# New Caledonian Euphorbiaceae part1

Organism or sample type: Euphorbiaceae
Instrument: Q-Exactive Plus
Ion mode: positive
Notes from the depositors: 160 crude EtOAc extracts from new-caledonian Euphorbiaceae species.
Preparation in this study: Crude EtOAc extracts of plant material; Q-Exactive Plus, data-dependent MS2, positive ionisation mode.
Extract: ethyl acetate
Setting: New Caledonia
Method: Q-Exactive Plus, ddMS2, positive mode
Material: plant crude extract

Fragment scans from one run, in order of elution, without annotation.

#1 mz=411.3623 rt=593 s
411.362  1000, 81.070  916, 83.086  745, 69.070  384, 97.065  297, 95.086  279, 109.065  257, 57.071  195, 109.101  177, 107.086  161, 55.055  156, 71.086  153, 157.101  150, 135.117  138, 111.117  124, 97.101  121, 121.101  77, 107.050  70, 119.086  63, 123.117  61, 163.149  58, 105.070  54, 177.164  53, 171.118  51, 147.117  50, 149.132  50, 85.101  47, 161.096  44

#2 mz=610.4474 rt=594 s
308.164  1000, 326.175  437, 176.071  167, 266.117  167, 309.167  118, 165.091  82, 188.070  78, 268.133  63, 216.102  61, 327.178  56, 64.029  55, 202.086  52, 256.133  42, 228.102  36, 311.293  33, 121.101  27, 109.101  22, 267.121  21, 327.228  20, 214.087  19, 81.070  18, 270.112  17, 284.128  16, 123.117  15, 252.101  15, 107.086  15, 344.186  14

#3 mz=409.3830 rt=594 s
95.086  1000, 109.101  936, 121.101  583, 123.117  459, 81.070  338, 69.070  337, 203.179  289, 149.132  263, 205.195  255, 135.117  247, 111.117  242, 83.086  242, 107.086  234, 191.179  212, 137.132  207, 313.288  188, 147.117  187, 229.195  178, 97.101  154, 217.195  153, 175.148  146, 133.101  143, 163.148  140, 161.132  138, 189.164  128, 409.385  82, 177.164  79, 119.085  77

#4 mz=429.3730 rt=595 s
165.091  1000, 57.071  197, 163.112  167, 191.107  144, 205.122  140, 71.086  140, 177.091  124, 164.083  117, 149.096  103, 85.102  96, 95.086  79, 81.070  77, 175.112  68, 166.094  66, 69.070  65, 311.293  64, 109.101  62, 219.137  49, 201.127  40, 83.086  37, 187.112  36, 159.116  34, 137.097  33, 97.101  33, 123.117  27, 135.117  26, 121.101  26, 173.132  26

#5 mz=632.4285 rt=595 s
632.428  1000, 348.156  354, 308.164  296, 330.146  153, 326.174  55, 309.167  42, 203.106  37, 349.162  35, 266.117  31, 176.071  30, 188.071  25, 202.086  22, 268.134  20, 331.150  18, 256.134  10, 81.070  10, 107.086  10, 216.101  10, 133.101  9, 506.323  8, 95.086  8, 284.130  7, 204.111  7, 235.097  6, 353.239  6, 284.165  6, 74.097  5, 159.117  5

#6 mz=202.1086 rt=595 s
161.082  1000, 120.056  171, 202.109  138, 79.030  60, 179.092  54, 162.088  53, 93.045  52, 95.086  51, 121.064  42, 134.072  38, 109.101  36, 147.117  34, 133.101  31, 119.060  30, 175.098  25, 161.132  24, 145.101  23, 188.083  22, 159.117  21, 68.050  13, 107.086  13, 119.085  12, 105.070  11, 111.056  11, 81.070  11

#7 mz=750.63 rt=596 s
750.631  1000, 81.071  25, 107.086  24, 495.347  17, 165.091  15, 95.086  15, 69.071  14, 109.102  11, 105.070  10, 294.148  10, 119.086  10, 247.730  9, 87.092  9, 149.133  9, 121.101  9, 674.624  8, 443.350  8, 189.093  8, 465.359  8, 140.118  8, 203.107  8, 189.917  7, 83.866  7

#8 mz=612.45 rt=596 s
309.168  1000, 308.165  758, 327.178  417, 326.175  357, 176.070  221, 310.171  174, 266.117  172, 267.121  164, 188.071  123, 177.074  88, 328.181  83, 216.102  65, 202.086  61, 189.074  53, 121.101  51, 268.132  50, 269.137  45, 257.136  44, 203.090  43, 256.134  43, 217.105  39, 228.102  38, 81.070  34, 229.105  26, 165.091  23, 345.189  23, 271.117  23, 69.071  22

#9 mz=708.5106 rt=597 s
495.265  1000, 439.203  463, 496.269  331, 440.207  134, 383.140  117, 551.329  116, 497.272  64, 57.071  49, 708.512  39, 552.332  39, 384.143  36, 479.348  26, 480.351  23, 553.340  12, 441.209  12

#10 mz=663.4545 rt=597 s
439.203  1000, 495.265  914, 383.140  398, 496.269  156, 57.071  156, 440.206  150, 327.077  88, 663.464  82, 384.143  46, 551.326  27, 81.070  11, 95.086  11, 147.117  10, 203.106  10

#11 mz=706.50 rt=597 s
495.266  1000, 439.204  503, 496.270  201, 551.329  127, 383.141  122, 440.208  84, 57.071  49, 552.333  29, 384.145  14, 327.079  12

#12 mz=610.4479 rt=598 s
308.164  1000, 326.175  421, 176.071  166, 266.117  157, 309.168  116, 188.070  86, 216.102  74, 165.091  74, 202.086  66, 268.134  57, 327.178  52, 256.133  48, 294.148  35, 228.102  33, 312.159  28, 311.293  24, 64.033  23, 121.102  20, 284.128  19, 252.102  18, 270.112  17, 64.029  17, 327.229  15, 214.086  15, 109.102  13, 226.087  13, 212.070  13, 133.101  13

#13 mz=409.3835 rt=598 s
95.086  1000, 109.101  936, 81.071  432, 121.101  402, 137.132  364, 123.117  356, 203.180  313, 149.132  305, 107.086  284, 229.195  283, 69.071  270, 111.117  265, 135.117  245, 163.148  240, 205.195  233, 217.195  209, 133.101  203, 161.133  185, 409.385  182, 191.180  175, 175.149  170, 147.117  159, 189.164  158, 177.163  158, 83.086  154, 313.288  130, 97.101  121, 93.070  113

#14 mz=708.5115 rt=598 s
495.266  1000, 439.203  553, 496.269  547, 440.207  232, 383.141  150, 551.329  133, 497.272  107, 552.333  83, 57.071  74, 384.145  47, 441.210  37, 327.076  24, 308.164  11

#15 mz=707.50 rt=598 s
495.266  1000, 439.203  561, 496.270  294, 383.141  142, 440.207  131, 551.329  127, 57.071  59, 552.333  37, 497.274  32, 384.146  27, 327.078  17, 441.209  11

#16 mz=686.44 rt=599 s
686.439  1000, 96.775  18, 95.086  6

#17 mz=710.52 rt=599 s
496.270  1000, 440.207  477, 495.266  393, 497.273  316, 439.204  260, 552.332  135, 441.209  127, 384.144  108, 383.140  81, 57.071  69, 308.164  55, 498.274  46, 553.335  45, 64.019  39, 551.326  32, 64.015  23, 385.147  23, 327.079  20, 442.214  11

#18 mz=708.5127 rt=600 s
495.265  1000, 439.203  494, 496.269  328, 440.206  138, 551.327  128, 383.140  105, 57.071  55, 552.332  47, 497.273  44, 384.145  28, 441.210  14, 327.078  13

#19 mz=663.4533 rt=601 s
439.203  1000, 495.266  994, 383.141  428, 496.270  169, 57.071  163, 440.207  146, 327.078  89, 384.144  52, 551.327  32, 663.462  23, 307.109  16

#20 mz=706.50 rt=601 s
495.266  1000, 439.203  505, 496.269  180, 383.140  118, 551.329  112, 440.207  88, 57.071  57, 552.334  24, 384.145  15, 327.079  13

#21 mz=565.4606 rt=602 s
309.218  1000, 310.223  137, 74.061  82, 565.459  57, 95.086  50, 81.070  41, 311.295  36, 109.101  20, 93.070  18, 107.086  18, 121.102  17, 60.045  16, 69.071  14, 83.086  14, 67.055  13, 350.243  11, 55.055  10, 56.050  10

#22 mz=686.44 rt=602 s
686.438  1000, 65.957  39, 95.086  31, 107.086  26, 81.070  20, 409.827  20, 121.102  19, 109.102  19, 130.859  19, 89.864  18, 147.117  18, 93.071  17, 58.013  16, 83.039  16, 85.066  14

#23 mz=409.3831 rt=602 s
95.086  1000, 109.101  639, 137.132  613, 81.070  508, 123.117  433, 149.132  408, 121.101  359, 107.086  325, 135.117  310, 163.148  269, 69.070  236, 271.242  231, 161.132  222, 133.101  194, 147.117  188, 175.148  161, 111.117  153, 177.164  152, 119.085  130, 257.226  121, 231.210  117, 83.086  116, 203.179  115, 93.070  106, 189.163  105, 229.195  102, 191.180  87, 201.164  82

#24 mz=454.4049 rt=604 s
454.404  1000, 83.086  468, 69.070  139, 60.045  129, 81.070  112, 318.792  103, 336.802  87, 55.055  76, 308.808  72, 57.071  70, 97.102  52, 70.066  43, 187.037  41, 71.086  38, 154.159  35, 226.894  31, 109.101  30, 325.812  30, 326.819  29, 95.086  28, 208.883  28, 436.394  24, 93.070  22, 285.816  21, 107.086  21, 159.117  21, 291.806  21, 147.117  21

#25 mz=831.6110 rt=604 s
831.611  1000, 318.180  623, 147.042  544, 135.080  208, 299.127  98, 64.008  87, 175.112  80, 319.184  77, 317.172  70, 536.420  52, 452.364  50, 300.133  48, 565.314  47, 259.166  40, 301.143  38, 134.034  35, 81.070  30, 285.112  26, 311.295  25, 270.123  24, 537.427  23, 151.076  23, 167.071  22, 95.086  14, 136.084  13, 148.045  11, 205.086  11, 109.101  11

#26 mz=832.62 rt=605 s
832.615  1000, 318.180  882, 147.042  880, 319.184  218, 135.080  146, 148.045  78, 311.294  77, 317.172  77, 565.313  64, 536.418  63, 452.361  62, 134.034  58, 537.428  58, 270.124  53, 259.168  50, 175.112  50, 453.368  46, 136.084  42, 81.071  37, 299.128  35, 300.134  33, 95.086  18, 566.314  17, 101.072  15, 107.086  14, 203.106  14, 319.219  13, 271.131  12

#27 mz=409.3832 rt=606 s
95.086  1000, 109.101  676, 137.132  656, 123.117  500, 81.070  486, 135.117  378, 149.132  335, 121.101  288, 107.086  247, 161.132  245, 69.070  228, 147.117  227, 271.242  225, 163.148  221, 175.148  206, 111.117  205, 133.101  195, 83.086  160, 177.163  147, 257.226  133, 203.179  131, 231.210  128, 119.086  116, 191.179  109, 201.164  107, 97.102  106, 93.070  104, 217.196  95

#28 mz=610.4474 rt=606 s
326.175  1000, 165.091  395, 176.070  387, 308.164  251, 327.178  140, 188.071  101, 311.294  61, 266.117  58, 181.122  56, 203.106  51, 166.094  51, 111.044  48, 217.123  39, 95.086  36, 163.112  35, 81.070  34, 216.102  34, 177.074  34, 309.168  31, 121.101  30, 298.180  28, 109.101  25, 57.071  22, 145.101  15, 135.117  15, 107.086  14, 283.262  13, 71.086  12

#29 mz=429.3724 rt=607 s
165.091  1000, 57.071  188, 71.086  168, 191.106  162, 163.111  161, 205.122  155, 311.294  140, 177.091  121, 85.101  107, 149.096  95, 69.070  88, 164.083  87, 95.086  83, 81.070  62, 83.086  58, 166.095  56, 175.112  51, 109.101  50, 167.070  43, 219.138  29, 189.128  23, 201.127  22, 97.102  22, 55.055  22, 145.102  20, 173.096  20, 107.086  19, 203.107  19

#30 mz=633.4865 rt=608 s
633.485  1000, 204.112  822, 367.188  186, 203.106  92, 255.231  58, 147.041  53, 451.356  53, 93.070  52, 364.848  41, 165.090  40, 413.300  40, 69.070  36

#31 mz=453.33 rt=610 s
187.037  1000, 318.792  938, 336.803  861, 308.807  611, 285.817  247, 325.810  235, 226.893  233, 326.819  203, 453.334  184, 309.815  168, 291.805  153, 381.800  149, 208.884  149, 363.789  68, 359.818  59, 298.823  53, 83.086  51, 280.867  51, 287.832  47, 301.812  47, 314.816  47, 307.798  42, 69.071  39, 140.954  35, 197.869  35, 95.086  34, 107.085  34, 160.099  34

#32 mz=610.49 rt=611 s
165.091  1000, 111.044  121, 181.122  109, 166.095  105, 63.943  75, 217.122  70, 203.107  63, 163.112  54, 311.293  48, 95.086  44, 135.117  43, 69.070  39, 81.070  34, 205.123  32, 57.071  31, 326.175  30, 71.086  28, 109.102  27, 145.101  27, 125.060  26, 107.086  25, 83.086  23, 177.091  22, 55.055  18, 135.080  17, 121.101  16, 182.126  16, 308.168  14

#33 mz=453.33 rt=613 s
187.036  1000, 336.802  688, 318.792  673, 308.807  476, 63.977  240, 325.810  187, 285.815  180, 226.894  147, 291.805  139, 208.882  129, 309.815  116, 326.817  114, 363.790  104, 63.974  104, 381.800  96, 453.331  88, 287.831  38, 69.071  38, 219.876  36, 354.812  35, 298.824  35, 314.817  33, 188.040  30, 313.812  30, 280.868  29, 307.799  27, 337.805  27, 269.822  27

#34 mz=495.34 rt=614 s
336.803  1000, 318.792  824, 325.811  255, 308.808  242, 285.815  192, 381.800  158, 319.795  133, 317.210  132, 337.807  121, 226.893  119, 363.789  113, 426.799  106, 495.344  100, 359.820  91, 309.815  65, 291.803  58, 326.816  52, 408.787  41, 336.762  41, 343.818  41, 280.869  41, 467.539  39, 287.832  38, 208.884  37, 81.071  32, 290.796  32, 354.815  31, 299.198  30

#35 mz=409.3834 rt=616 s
95.086  1000, 109.101  726, 81.070  451, 137.133  376, 123.117  371, 63.982  357, 121.101  279, 135.117  275, 107.086  250, 149.133  248, 163.148  226, 191.179  196, 69.071  165, 203.179  153, 175.148  137, 161.132  133, 111.117  124, 147.117  121, 119.085  120, 177.164  117, 83.086  105, 189.164  91, 67.055  89, 133.101  55, 271.241  52, 409.383  51, 257.226  48, 259.241  44

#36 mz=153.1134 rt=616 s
153.113  1000, 112.087  780, 136.087  521, 95.061  298, 111.092  280, 70.066  149, 110.072  124, 71.061  118, 111.080  114, 68.050  108, 135.091  91, 109.076  90, 85.077  89, 59.061  78, 126.102  76, 97.076  68, 58.066  55, 83.061  49, 137.107  30, 56.050  29, 113.096  26, 111.067  24, 94.065  24, 72.045  23, 137.090  23, 110.079  20, 93.070  20, 69.045  20

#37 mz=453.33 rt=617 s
187.036  1000, 318.792  583, 336.802  522, 308.807  381, 325.810  179, 326.819  147, 453.331  134, 226.893  131, 291.804  128, 285.815  124, 208.883  104, 381.797  97, 287.830  86, 363.787  83, 309.816  57, 188.039  41, 81.070  41, 330.815  36, 69.070  33, 318.756  31, 95.086  31, 280.865  29, 290.795  28, 341.809  27, 343.818  26, 201.864  25, 319.796  23, 359.817  23

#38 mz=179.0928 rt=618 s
137.082  1000, 95.061  277, 56.014  202, 179.093  155, 136.087  124, 64.024  123, 97.040  123, 110.071  100, 138.102  83, 97.076  67, 162.102  65, 68.050  63, 120.056  52, 105.070  51, 161.082  43, 137.107  43, 96.056  40, 112.087  38, 161.133  22, 85.065  21, 138.086  21, 83.061  20, 109.076  20, 138.067  19, 139.097  17, 155.975  16, 107.061  16, 111.092  15

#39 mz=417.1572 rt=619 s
417.156  1000, 98.097  274, 151.075  193, 64.073  107, 182.154  96, 150.067  66, 236.009  47, 191.107  39, 64.077  30, 152.079  23, 385.236  15, 336.169  12, 177.090  11, 311.043  11, 157.074  10, 164.083  10, 163.164  10, 71.086  9

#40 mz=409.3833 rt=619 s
95.086  1000, 109.101  802, 137.132  483, 81.070  464, 121.101  369, 123.117  343, 149.132  333, 135.117  307, 163.148  296, 107.086  291, 69.070  193, 133.101  191, 175.148  168, 191.179  162, 161.132  160, 111.117  144, 203.179  142, 189.164  133, 271.243  133, 217.195  130, 409.382  127, 147.117  124, 177.164  118, 83.086  116, 93.070  115, 119.086  110, 67.055  103, 97.102  98

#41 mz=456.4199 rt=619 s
456.420  1000, 81.070  207, 60.045  126, 93.070  66, 95.086  50, 161.133  43, 109.101  43, 107.086  38, 121.102  36, 70.066  35, 397.384  33, 135.117  33, 147.117  33, 71.086  30, 111.117  29, 149.133  29, 105.070  28, 97.102  28, 57.071  27, 159.117  25, 69.071  25, 133.102  25, 83.086  24, 123.117  23, 438.409  23, 85.102  21, 201.164  21, 67.055  21

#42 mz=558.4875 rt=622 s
558.488  1000, 280.264  102, 81.070  100, 308.296  87, 95.086  83, 303.193  74, 109.101  68, 107.086  65, 93.070  58, 69.070  56, 282.277  50, 121.101  48, 105.070  47, 119.086  47, 288.078  44, 161.133  43, 264.903  41, 57.032  38, 141.179  36, 90.888  34

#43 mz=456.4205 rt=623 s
456.420  1000, 81.070  182, 60.045  125, 70.066  55, 95.086  53, 93.070  44, 109.101  39, 107.086  32, 71.086  30, 161.132  29, 57.071  29, 438.410  29, 97.101  29, 147.117  27, 135.117  26, 123.117  26, 397.384  25, 133.101  25, 69.070  25, 111.117  25, 85.101  24, 83.086  24, 121.101  21, 175.148  21, 67.055  21, 105.070  20, 149.133  20, 159.117  18

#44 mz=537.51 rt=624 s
280.264  1000, 62.061  966, 308.295  598, 281.268  363, 309.299  246, 282.279  61, 69.070  50, 81.070  38, 63.064  38, 83.086  36, 98.060  35, 95.086  34, 135.117  34, 121.101  32, 97.102  31, 71.086  22, 65.962  21, 298.274  14, 67.055  13, 57.071  13, 326.306  13, 55.055  12

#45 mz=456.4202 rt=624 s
456.420  1000, 81.070  323, 60.045  155, 70.066  88, 93.070  75, 95.086  72, 109.101  57, 161.132  56, 107.086  54, 105.070  51, 57.071  51, 147.117  51, 123.117  47, 135.117  45, 69.070  45, 97.102  45, 438.407  43, 133.101  41, 85.102  39, 111.117  35, 397.381  22, 71.086  22, 82.074  21, 121.101  19, 201.163  18, 119.086  18, 145.101  17, 159.117  17

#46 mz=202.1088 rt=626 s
161.082  1000, 120.056  147, 202.109  110, 162.086  57, 188.083  53, 121.063  45, 93.045  42, 145.101  40, 79.029  35, 179.092  35, 134.071  34, 159.117  32, 119.085  18, 119.061  15, 175.098  15, 147.117  13, 81.070  12, 68.050  12, 131.085  12, 95.086  11

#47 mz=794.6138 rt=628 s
203.107  1000, 794.615  332, 204.110  84, 81.070  62, 165.091  51, 95.086  45, 93.070  39, 107.086  23, 121.101  18, 123.117  18, 109.101  16, 484.325  14, 159.117  13, 119.086  13, 69.070  12, 233.040  11, 577.147  11, 100.122  10, 567.905  10

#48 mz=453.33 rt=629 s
318.792  1000, 336.803  820, 187.037  706, 308.807  643, 325.810  259, 226.893  202, 381.802  176, 326.818  163, 285.816  161, 363.789  160, 208.883  147, 291.804  140, 309.814  129, 453.331  127, 287.831  95, 314.819  54, 319.798  52, 298.823  51, 343.820  47, 318.756  45, 280.867  44, 337.805  43, 290.797  41, 269.821  40, 359.816  32, 307.800  28, 69.070  27, 188.039  27

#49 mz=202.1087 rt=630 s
161.082  1000, 120.056  131, 202.109  129, 179.093  57, 63.971  54, 162.087  50, 93.045  46, 79.030  45, 134.071  41, 121.064  40, 145.101  30, 68.050  25, 175.097  25, 119.061  24, 95.061  20, 63.975  16, 188.083  16, 159.116  10

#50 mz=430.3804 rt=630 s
165.091  1000, 164.083  349, 166.094  210, 205.122  94, 167.070  53, 430.380  48, 151.075  37, 206.126  31, 136.088  22, 57.071  18, 71.086  16, 137.097  16, 177.091  15, 178.098  12, 152.083  11, 191.107  10

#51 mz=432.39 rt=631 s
165.091  1000, 166.094  588, 164.083  311, 205.122  82, 167.070  78, 206.126  75, 167.096  67, 151.075  35, 432.388  32, 63.978  26, 137.096  23, 136.089  21, 63.974  21, 57.071  19, 71.086  18, 168.074  15, 179.104  14, 177.092  14, 69.071  13, 83.086  13, 178.098  13, 95.086  12
